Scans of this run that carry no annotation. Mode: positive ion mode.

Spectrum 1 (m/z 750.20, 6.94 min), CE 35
732.414:3843;723.566:10000;612.326:1880;398.029:3669

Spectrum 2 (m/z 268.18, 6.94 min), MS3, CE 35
252.117:530;212.047:10000

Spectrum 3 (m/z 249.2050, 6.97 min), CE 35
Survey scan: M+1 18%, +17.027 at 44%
232.229:132;231.082:1587;203.910:152;202.944:423;192.941:450;189.193:119;175.022:848;172.866:10000;158.854:384;146.990:124;
116.881:582

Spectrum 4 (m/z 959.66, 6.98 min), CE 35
941.288:4304;923.595:7251;887.589:10000

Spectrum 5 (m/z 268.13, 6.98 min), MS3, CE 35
252.179:717;212.138:10000;165.873:270

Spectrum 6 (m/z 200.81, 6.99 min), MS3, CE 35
185.657:1260;154.887:10000

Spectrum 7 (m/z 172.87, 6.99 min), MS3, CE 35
116.891:10000;114.733:2471

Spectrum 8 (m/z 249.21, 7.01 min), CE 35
233.898:189;232.234:324;231.105:1005;230.275:503;220.745:391;208.024:299;207.173:716;204.129:235;203.021:446;195.080:382;
187.207:588;174.786:1676;172.952:10000;159.039:152;114.919:4983;108.912:139

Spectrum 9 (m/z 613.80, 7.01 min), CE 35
589.857:4907;575.349:5640;568.012:10000;557.030:8418;541.172:6304

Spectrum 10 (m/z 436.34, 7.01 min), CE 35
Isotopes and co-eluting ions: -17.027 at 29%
418.847:236;413.120:364;391.115:10000;167.091:165;148.923:146

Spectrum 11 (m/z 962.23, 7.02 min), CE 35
947.591:3086;943.688:5488;892.831:10000

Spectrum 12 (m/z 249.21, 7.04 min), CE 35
239.739:113;231.000:1732;220.939:547;213.120:121;207.123:336;204.985:257;203.032:420;193.023:375;188.923:119;177.019:135;
174.912:920;172.861:10000;158.837:327;153.105:154;116.963:781;114.913:3225

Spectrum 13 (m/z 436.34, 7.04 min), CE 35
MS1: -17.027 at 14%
391.215:10000;390.613:4080;297.788:2460

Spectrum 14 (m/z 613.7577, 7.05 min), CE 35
402.134:10000

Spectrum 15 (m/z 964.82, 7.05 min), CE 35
311.600:10000

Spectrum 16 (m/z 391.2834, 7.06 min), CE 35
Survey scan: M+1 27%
279.882:7515;260.536:3752;150.008:10000;149.166:5303

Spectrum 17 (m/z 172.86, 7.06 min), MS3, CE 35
116.921:9126;114.821:10000;58.901:2203

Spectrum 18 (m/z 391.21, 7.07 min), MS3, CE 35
279.041:10000;260.291:2693;166.825:1599;148.971:5933

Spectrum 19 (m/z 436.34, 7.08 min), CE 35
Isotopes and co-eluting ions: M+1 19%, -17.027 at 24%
428.357:226;426.738:226;394.079:238;391.181:10000;377.157:172;301.229:137;278.699:172;149.195:217

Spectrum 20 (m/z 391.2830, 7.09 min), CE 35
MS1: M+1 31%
374.041:1125;373.380:682;371.407:717;351.861:1871;351.042:1177;302.843:538;292.206:441;279.992:4431;279.019:3718;262.119:2346;
260.848:2491;168.051:1366;167.041:6792;150.030:3987;148.836:10000

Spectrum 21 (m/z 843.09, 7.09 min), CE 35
799.744:3081;748.696:10000;428.962:4375

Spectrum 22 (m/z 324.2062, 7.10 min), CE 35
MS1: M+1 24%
307.033:591;289.039:283;269.209:10000;268.172:3416;213.154:292;211.995:139

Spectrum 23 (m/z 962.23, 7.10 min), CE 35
463.535:10000

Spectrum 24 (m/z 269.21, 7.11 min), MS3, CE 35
253.231:816;213.119:10000;212.120:3230;185.135:328;93.914:226

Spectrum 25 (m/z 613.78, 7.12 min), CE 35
595.240:10000

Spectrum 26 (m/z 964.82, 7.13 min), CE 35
918.429:10000;736.650:2964

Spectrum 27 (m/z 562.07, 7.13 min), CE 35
542.170:6792;535.094:7515;497.919:10000;479.885:8604;471.975:2617;434.155:4158;262.948:4006

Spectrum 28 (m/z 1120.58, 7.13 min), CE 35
1062.708:10000;758.127:2947

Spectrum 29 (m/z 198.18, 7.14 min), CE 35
198.177:770;181.147:1166;179.944:10000;174.857:206;171.066:345;169.847:1218;168.207:1665;162.967:2317;156.990:8940;156.128:848;
151.990:130;138.978:1871;137.170:1144;128.045:1016;124.916:1555;123.073:1581;121.004:5034;110.875:3054;110.047:1375;109.093:865;
107.114:3660;101.985:430;99.908:2600;97.946:773;97.004:8550;94.986:2426;92.887:2686;82.951:8804;82.064:1214;79.008:2581;
70.896:251;68.985:1372;66.884:1010

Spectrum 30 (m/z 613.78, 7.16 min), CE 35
604.432:10000;566.386:1887;553.995:5273;432.960:2522

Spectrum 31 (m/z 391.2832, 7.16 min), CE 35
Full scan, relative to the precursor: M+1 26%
279.031:2627;260.951:10000;149.859:3950;149.205:5391

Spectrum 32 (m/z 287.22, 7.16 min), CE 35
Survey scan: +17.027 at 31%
270.049:3677;269.301:9985;259.039:2869;251.982:2139;238.173:1377;227.148:4067;225.790:638;225.062:5132;222.993:4133;215.887:2009;
211.049:2778;199.182:10000

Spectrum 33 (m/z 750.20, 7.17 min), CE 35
714.797:9585;705.176:1766;701.699:2954;697.592:10000;695.472:3840;603.503:1783;514.297:1527;328.793:2428;263.966:1293;211.817:631

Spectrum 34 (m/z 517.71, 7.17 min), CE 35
509.381:4185;503.660:3113;501.047:1215;499.304:3203;476.742:1716;474.947:2722;455.513:10000;283.015:4446

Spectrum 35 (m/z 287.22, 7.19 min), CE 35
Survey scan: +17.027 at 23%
270.887:3533;270.138:4241;268.866:10000;256.288:5718;246.288:1525;243.916:3894;239.089:1252;227.963:9092;223.244:8540;216.930:1807;
188.895:4343

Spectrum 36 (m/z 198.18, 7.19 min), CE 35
180.926:3057;180.034:10000;169.998:3088;163.058:3835;160.895:311;154.106:311;151.966:1038;138.982:1462;135.153:214;128.064:2788;
125.870:753;122.127:704;119.013:1359;113.948:1727;112.048:486;111.054:2502;108.879:779;107.011:6064;96.959:6851;95.930:552;
94.929:5361;92.952:3281;91.032:535;85.999:2158;82.894:5952;81.088:4912;78.965:551;73.900:950;70.961:2224;66.926:1277;
65.093:432

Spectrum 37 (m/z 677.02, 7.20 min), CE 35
667.692:10000;640.962:3821;442.872:3127

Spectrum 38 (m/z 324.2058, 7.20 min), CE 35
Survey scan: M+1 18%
283.224:109;280.931:163;279.243:111;269.263:10000;237.011:208;235.895:117;212.182:144

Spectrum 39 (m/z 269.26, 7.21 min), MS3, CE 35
253.357:1876;242.389:409;213.128:10000;212.054:1257;157.246:1199;60.690:536

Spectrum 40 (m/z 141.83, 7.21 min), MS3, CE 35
113.842:460;97.807:10000

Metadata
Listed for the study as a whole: food metagenome, blank sample
Instrument: LTQ-FT (Thermo Fisher Scientific)
Run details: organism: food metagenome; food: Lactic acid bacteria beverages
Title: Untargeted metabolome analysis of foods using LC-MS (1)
